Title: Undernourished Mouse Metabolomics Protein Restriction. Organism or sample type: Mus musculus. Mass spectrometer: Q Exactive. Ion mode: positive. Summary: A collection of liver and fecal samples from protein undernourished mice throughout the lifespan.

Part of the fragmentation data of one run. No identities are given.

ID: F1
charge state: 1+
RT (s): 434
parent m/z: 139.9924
m/z	intensidade
55.9309	34
57.9367	252
58.0671	366
70.0673	105
83.0630	139
116.9755	999

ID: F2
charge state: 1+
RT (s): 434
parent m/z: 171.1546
m/z	intensidade
55.0562	192
72.0466	999
79.8768	29
83.0881	296
89.0736	901
100.1150	60
153.0640	36
171.1544	893

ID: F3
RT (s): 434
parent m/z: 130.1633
m/z	intensidade
57.0718	77
59.8969	10
68.0598	12
70.0673	14
74.0258	35
74.0986	114
74.9997	14
78.0011	100
84.0466	12
84.0833	30
86.0088	23
86.0991	11
87.0067	438
88.1147	426
93.0727	12
96.0121	31
113.9673	113
130.1630	999

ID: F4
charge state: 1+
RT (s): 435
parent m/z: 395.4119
m/z	intensidade
57.0718	56
58.0672	513
67.0564	40
78.0277	27
81.0723	199
84.0833	999
95.0884	67
120.0845	28
123.1205	361
133.0264	28
185.0246	28
256.2706	48
271.1275	54
272.1355	39
295.0312	30
322.3202	39
378.3864	35
395.4112	925

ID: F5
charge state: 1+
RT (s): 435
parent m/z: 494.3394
m/z	intensidade
55.0561	28
60.0828	159
67.0563	35
69.0721	29
71.0751	61
81.0725	37
83.0883	28
86.0990	472
93.0727	27
95.0883	23
98.9872	27
104.1101	999
109.1047	24
121.1049	26
125.0037	244
147.1220	25
184.0789	971
213.9630	51
269.9897	26
476.3280	79
494.3397	360

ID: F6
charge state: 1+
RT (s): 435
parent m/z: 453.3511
m/z	intensidade
55.0561	71
57.0718	50
67.0564	90
69.0722	68
79.0567	54
81.0723	98
83.0879	53
91.0567	62
93.0726	112
95.0884	165
105.0728	120
107.0889	172
109.1045	85
119.0890	150
121.1048	50
133.1050	72
135.0843	67
137.1370	60
145.1061	80
147.1211	69
157.1050	47
171.1225	57
183.1218	52
189.1688	51
203.1864	55
435.3380	195
445.7074	48
453.3499	999

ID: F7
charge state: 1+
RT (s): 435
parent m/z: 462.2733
m/z	intensidade
57.0718	108
58.9495	54
69.0722	55
71.0876	87
81.0724	185
95.0887	96
120.9698	106
149.1007	155
176.9964	65
195.0082	80
215.9839	59
299.2680	309
401.2188	204
419.2296	999
462.2733	420

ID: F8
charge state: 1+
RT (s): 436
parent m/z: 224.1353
m/z	intensidade
56.9442	86
58.0671	122
60.0828	96
72.9393	77
77.0408	17
79.0566	227
90.9500	20
91.0570	202
93.0727	738
95.0520	50
96.9405	23
97.9718	129
103.0574	44
105.0481	40
113.9672	395
114.9519	32
119.0529	76
121.0686	215
131.9779	84
137.9681	25
141.9630	224
155.9796	73
159.9741	261
165.0598	371
177.9613	23
182.9916	18
200.9787	56
224.1349	999

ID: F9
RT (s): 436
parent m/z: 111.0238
m/z	intensidade
70.0673	187
83.0628	60
87.0067	54
88.0069	999
93.0477	45
97.0126	545

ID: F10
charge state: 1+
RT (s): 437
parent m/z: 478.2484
m/z	intensidade
51.9178	43
55.0563	185
67.0564	328
69.0721	259
79.0565	80
81.0725	334
93.0727	104
95.0884	270
97.1039	59
105.0731	67
107.0883	52
109.1045	117
119.0276	55
119.0901	98
147.1220	93
149.1008	88
189.1328	61
337.2835	999
416.2721	61
417.1910	73
435.2039	428
478.2490	917

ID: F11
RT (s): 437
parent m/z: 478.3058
m/z	intensidade
55.0562	139
57.0355	71
67.0565	264
69.0720	231
81.0724	326
83.0881	119
93.0729	95
95.0885	273
97.0680	61
105.0729	58
107.0888	84
109.1046	110
121.1049	95
197.8864	57
204.7838	57
337.2837	999
417.1913	93
435.2047	384
444.6537	53

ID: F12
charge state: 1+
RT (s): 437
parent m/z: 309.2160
m/z	intensidade
55.0562	78
67.0564	99
69.0720	26
71.0878	94
79.0566	59
81.0360	40
81.0724	57
83.0879	25
91.0571	23
93.0728	46
95.0885	29
99.0836	62
107.0888	76
109.0319	27
109.1045	36
123.0480	94
125.1001	33
135.0844	39
147.1214	21
151.1161	42
153.0954	26
165.0961	462
171.1069	53
193.1283	999
245.1983	24
263.2080	31
273.1918	22
291.2046	383

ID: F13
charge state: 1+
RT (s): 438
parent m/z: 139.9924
m/z	intensidade
50.9325	46
57.9368	302
58.0671	460
67.9529	45
69.0719	48
70.0673	82
83.0629	177
84.8671	48
111.9713	59
116.9755	999
127.8349	56

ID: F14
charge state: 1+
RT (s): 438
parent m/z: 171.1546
m/z	intensidade
55.0562	167
57.0765	24
72.0466	999
83.0880	286
89.0737	800
117.8513	29
171.1545	883

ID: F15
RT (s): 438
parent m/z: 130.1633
m/z	intensidade
50.9580	11
54.0358	14
57.0718	90
74.0258	37
74.0986	90
78.0011	124
84.0833	22
86.0090	16
86.0990	17
87.0067	500
88.1147	452
96.0123	18
113.9671	104
130.1630	999

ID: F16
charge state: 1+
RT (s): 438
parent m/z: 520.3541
m/z	intensidade
60.0828	58
67.0565	21
81.0725	34
86.0990	321
95.0884	34
107.0890	29
109.1044	23
125.0037	168
184.0790	999
520.3560	62

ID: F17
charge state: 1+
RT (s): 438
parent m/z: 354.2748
m/z	intensidade
53.0600	31
55.0562	27
67.0563	59
71.0878	79
77.1103	29
81.0724	55
93.0727	81
109.1046	67
109.1223	37
123.0480	54
125.1004	34
165.0958	268
193.1283	999
245.1971	51
263.2082	38
291.2043	742
309.2159	83

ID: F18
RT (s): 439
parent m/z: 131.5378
m/z	intensidade
69.0719	48
79.0012	70
86.0990	958
87.0068	59
88.0069	999
97.0125	445
115.9677	170
116.9754	40

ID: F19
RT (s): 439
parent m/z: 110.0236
m/z	intensidade
72.9393	34
78.0012	233
87.0067	999
96.0121	88

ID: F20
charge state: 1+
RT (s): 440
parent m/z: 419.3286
m/z	intensidade
57.0719	538
68.9361	58
71.0877	927
85.1037	619
93.0727	72
138.9191	65
149.0279	999
400.2383	65

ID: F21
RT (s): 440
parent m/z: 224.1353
m/z	intensidade
53.0405	24
56.9442	102
58.0671	148
60.0828	81
72.9393	94
74.9549	24
77.0410	20
79.0566	222
90.9506	19
91.0570	204
93.0728	645
95.0519	67
97.9717	133
103.0573	27
105.0478	35
113.9672	441
114.9517	22
118.9467	19
119.0527	56
121.0686	239
131.9784	94
141.9630	272
155.9797	68
159.9741	280
165.0598	418
177.9615	33
200.9784	55
224.1349	999

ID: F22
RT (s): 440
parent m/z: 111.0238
m/z	intensidade
69.0467	41
70.0672	115
74.9682	26
79.0009	85
83.0630	34
87.0065	75
88.0069	999
93.0474	45
97.0126	401

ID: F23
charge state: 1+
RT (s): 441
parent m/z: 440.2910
m/z	intensidade
55.0561	20
57.0355	39
57.0718	165
62.0621	255
67.0564	47
69.0720	46
71.0877	137
81.0724	48
83.0881	21
85.1037	93
95.0884	98
97.1039	24
98.9871	37
109.1045	41
155.0152	44
198.0588	22
216.0695	34
268.2715	100
299.2671	999
379.2346	71
422.2788	46
440.2889	26

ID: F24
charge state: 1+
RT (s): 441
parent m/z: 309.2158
m/z	intensidade
55.0561	99
67.0564	185
71.0878	96
79.0565	117
81.0724	90
83.0883	37
91.0568	34
93.0728	133
95.0517	39
95.0885	53
97.1042	52
99.0837	49
107.0889	146
109.0318	53
109.1045	94
111.0296	37
123.0836	35
125.0999	43
135.0845	74
151.1165	84
153.0956	49
165.0961	999
171.1068	98
177.1330	45
193.1281	78
245.1973	88
263.2077	69
291.2042	783

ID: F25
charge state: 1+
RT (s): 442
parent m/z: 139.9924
m/z	intensidade
57.9369	275
57.9394	67
58.0672	356
83.0630	111
116.9755	999

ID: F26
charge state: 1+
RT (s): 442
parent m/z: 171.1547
m/z	intensidade
55.0563	211
72.0466	999
83.0881	260
89.0737	939
100.1151	43
164.8035	35
171.1544	974

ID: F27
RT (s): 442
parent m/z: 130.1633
m/z	intensidade
57.0720	81
70.0672	13
74.0258	38
74.0987	131
78.0011	155
84.0831	32
86.0090	42
87.0067	614
88.1148	460
96.0123	43
113.9672	130
130.1631	999

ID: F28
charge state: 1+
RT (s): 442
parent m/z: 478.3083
m/z	intensidade
55.0562	104
62.0621	359
67.0563	355
69.0720	150
79.0567	80
81.0724	334
83.0881	41
86.0989	113
93.0726	104
95.0883	316
98.9873	52
104.1101	157
107.0886	74
109.1046	105
119.0891	50
121.1050	100
125.0036	83
135.1209	50
155.0152	58
165.0957	47
184.0798	66
263.2445	54
306.2878	134
337.2835	999
361.2067	43
435.2024	177
460.2976	51
478.3084	43

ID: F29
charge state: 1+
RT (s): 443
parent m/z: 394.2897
m/z	intensidade
55.0561	107
57.0718	55
67.0564	193
69.0721	232
76.0238	72
79.0567	101
81.0723	999
83.0881	81
91.0570	69
93.0727	310
95.0884	559
97.1040	52
105.0038	51
105.0731	69
107.0889	294
109.1046	342
119.0895	69
121.1050	291
122.0308	427
123.1206	206
133.1053	72
135.1209	208
137.1366	95
147.1212	58
149.1371	215
161.1376	65
163.1531	66
217.2013	51

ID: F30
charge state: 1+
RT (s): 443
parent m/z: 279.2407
m/z	intensidade
55.0561	73
57.0718	33
67.0564	869
69.0720	91
79.0565	92
81.0724	999
83.0881	46
93.0726	89
95.0885	848
107.0887	90
109.1045	250
117.0730	29
119.0892	29
121.1050	53
123.1206	130
131.0897	66
137.1371	110
147.1211	43
149.0280	380
149.1372	41
159.1220	34
173.0566	35
173.1373	58
177.1331	31
201.0523	232
219.0638	300
223.1749	33
279.2401	257

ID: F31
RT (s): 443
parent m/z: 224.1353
m/z	intensidade
53.0405	31
56.9442	128
58.0671	153
60.0827	99
72.9393	126
77.0408	24
79.0566	244
91.0570	189
93.0727	709
95.0519	45
97.9719	131
103.0573	38
105.0480	28
113.9672	572
114.9516	28
119.0525	112
121.0685	217
131.9782	114
141.9629	244
155.9798	60
156.9871	27
159.9513	28
159.9741	308
165.0597	381
177.9620	41
182.9908	23
200.9791	87
224.1348	999

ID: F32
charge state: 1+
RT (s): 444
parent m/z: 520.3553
m/z	intensidade
60.0828	170
67.0564	35
71.0752	49
81.0723	39
86.0990	489
95.0887	35
98.9872	30
104.1102	999
125.0037	240
184.0790	950
502.3433	89
520.3558	376

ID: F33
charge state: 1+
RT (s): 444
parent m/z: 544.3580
m/z	intensidade
60.0828	165
67.0565	49
71.0752	43
81.0726	35
86.0990	467
93.0727	33
95.0883	39
95.9069	29
98.9873	47
104.1102	999
119.0887	30
121.1049	29
125.0037	275
184.0791	805
251.8489	28
252.7629	33
300.9774	30
526.3453	57
544.3559	263

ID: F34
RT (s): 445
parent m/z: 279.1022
m/z	intensidade
55.0562	80
67.0564	999
69.0721	73
79.0566	105
81.0724	963
83.0880	53
91.0571	38
93.0728	115
95.0884	754
105.0731	34
107.0889	74
109.1046	268
119.0893	34
121.1050	79
123.1206	122
131.0893	49
135.1206	55
137.1368	128
147.1214	31
149.0280	216
149.1370	36
151.1529	37
173.1376	64
201.0526	120
209.1600	40
219.0636	170
223.1761	29
279.1018	420

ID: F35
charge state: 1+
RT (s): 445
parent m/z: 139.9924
m/z	intensidade
57.9368	278
58.0644	53
58.0671	393
69.0720	56
70.0674	101
83.0628	155
99.0672	41
116.9756	999

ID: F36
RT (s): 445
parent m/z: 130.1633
m/z	intensidade
57.0719	86
74.0258	31
74.0987	114
78.0012	148
84.0835	23
86.0090	37
87.0067	775
88.1148	448
96.0124	42
112.9705	16
113.9673	152
130.1631	999

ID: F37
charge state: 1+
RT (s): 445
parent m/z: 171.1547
m/z	intensidade
55.0563	175
72.0466	946
83.0880	306
89.0736	834
100.1151	59
171.1545	999

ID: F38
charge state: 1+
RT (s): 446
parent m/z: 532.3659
m/z	intensidade
55.0562	186
67.0564	672
69.0721	149
79.0566	506
81.0724	985
91.0570	200
93.0728	710
95.0885	787
105.0731	275
107.0889	393
109.1045	446
119.0891	248
121.1049	408
123.1205	177
131.0898	209
133.1053	203
135.1208	284
145.1059	200
147.1217	120
149.1370	175
159.1217	196
161.1377	154
163.1533	153
173.1377	170
243.2173	385
261.2291	999
335.2672	166
353.2795	507

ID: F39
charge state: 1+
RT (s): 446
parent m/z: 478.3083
m/z	intensidade
55.0562	107
57.0355	48
62.0622	347
67.0564	316
69.0720	169
79.0566	84
81.0724	283
83.0881	75
93.0724	106
95.0884	204
97.1042	49
98.9874	81
104.1102	51
107.0888	57
109.1043	115
121.1051	54
123.1209	47
133.1052	35
135.1210	47
155.0146	51
165.0962	87
198.0581	32
216.0700	43
263.2441	39
306.2892	104
337.2839	999
460.2979	120
478.3061	33

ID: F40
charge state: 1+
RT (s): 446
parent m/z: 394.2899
m/z	intensidade
55.0562	121
67.0564	187
69.0721	307
76.0239	107
79.0566	137
81.0724	999
83.0880	74
93.0728	377
95.0885	516
105.0734	117
107.0889	261
109.1046	369
119.0893	98
121.1050	291
122.0308	485
123.1205	212
133.1056	53
135.1210	184
137.1367	73
147.1211	65
149.1371	254
161.1374	55
177.1698	75
191.1850	67
203.1858	52
217.2016	62
273.2657	56
335.1603	52

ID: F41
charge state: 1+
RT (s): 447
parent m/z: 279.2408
m/z	intensidade
55.0563	94
67.0564	999
69.0721	92
79.0566	106
81.0724	998
83.0880	44
93.0729	95
95.0885	912
107.0888	67
109.1045	295
119.0890	38
121.1052	58
123.1207	135
131.0896	47
135.1210	73
137.1367	111
149.0280	173
149.1370	33
151.1528	55
159.1212	41
163.1170	31
173.1383	77
187.1531	37
201.0524	146
209.1603	60
219.0636	160
243.2175	32
279.2404	288

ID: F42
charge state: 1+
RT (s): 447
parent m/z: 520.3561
m/z	intensidade
60.0828	151
67.0564	33
69.0721	23
71.0751	44
81.0723	48
86.0990	486
95.0883	32
98.9869	39
104.1102	999
125.0037	264
184.0790	877
502.3452	80
520.3555	368

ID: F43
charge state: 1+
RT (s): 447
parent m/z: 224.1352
m/z	intensidade
56.9442	112
58.0671	139
60.0828	97
72.9393	106
73.0671	31
77.0409	17
79.0567	212
90.9504	23
91.0570	199
93.0727	706
95.0521	54
97.9717	149
103.0576	28
105.0479	51
113.9672	579
114.9517	21
118.9456	20
119.0528	63
121.0685	250
131.9783	87
141.9629	229
155.9796	94
156.9875	25
159.9742	281
165.0598	377
177.9622	35
200.9789	69
224.1350	999

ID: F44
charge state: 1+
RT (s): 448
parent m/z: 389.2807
m/z	intensidade
55.0563	119
67.0559	69
69.0720	240
81.0724	122
93.0728	152
95.0883	100
97.8790	60
107.0881	99
109.1045	106
137.1002	80
149.1008	160
163.1166	124
165.0959	999
177.1685	63
191.1125	99
205.1278	113
217.1282	105
371.2686	283
389.2813	125

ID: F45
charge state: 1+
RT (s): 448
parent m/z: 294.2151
m/z	intensidade
53.9601	36
55.0197	53
55.0565	39
57.0718	387
67.0563	112
71.0511	43
81.0723	99
95.0881	71
111.1255	40
112.8665	52
133.1046	47
138.1574	44
161.1009	463
165.0598	219
175.1167	147
179.1119	169
197.9128	49
203.1125	361
221.1240	999
271.3305	51
277.1855	66
286.8051	45

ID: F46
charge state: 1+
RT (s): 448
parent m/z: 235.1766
m/z	intensidade
57.0719	268
58.0671	39
59.0513	22
62.0691	24
82.9942	23
86.0990	999
179.1124	147
235.1742	671

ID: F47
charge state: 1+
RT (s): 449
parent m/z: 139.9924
m/z	intensidade
57.9369	321
58.0672	445
69.0722	54
70.0673	125
83.0627	154
116.9756	999

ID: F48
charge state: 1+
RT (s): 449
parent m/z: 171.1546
m/z	intensidade
55.0562	262
72.0466	999
83.0879	302
89.0737	923
100.1151	38
110.0898	35
171.1543	982

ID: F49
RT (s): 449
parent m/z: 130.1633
m/z	intensidade
57.0718	88
74.0260	42
74.0987	97
78.0012	120
84.0833	16
86.0089	36
86.0990	17
87.0067	721
88.1148	450
96.0125	34
113.9673	141
130.1631	999

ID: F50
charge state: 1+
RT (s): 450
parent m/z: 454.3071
m/z	intensidade
55.0561	50
57.0356	114
57.0719	388
67.0564	61
69.0722	87
71.0878	266
81.0724	96
83.0881	84
85.1038	126
95.0884	164
97.1040	50
109.1041	77
123.1206	21
313.2831	999

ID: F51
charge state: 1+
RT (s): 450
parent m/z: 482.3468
m/z	intensidade
55.0562	132
57.0359	54
57.0718	420
67.0563	111
69.0721	100
71.0877	253
81.0723	205
83.0878	61
85.0304	72
85.1037	152
95.0886	283
95.9226	50
109.1045	131
120.0139	50
132.9343	50
143.1757	61
149.1007	115
201.9477	54
211.2120	206
278.1838	53
285.2509	999
303.2644	283
373.9975	55
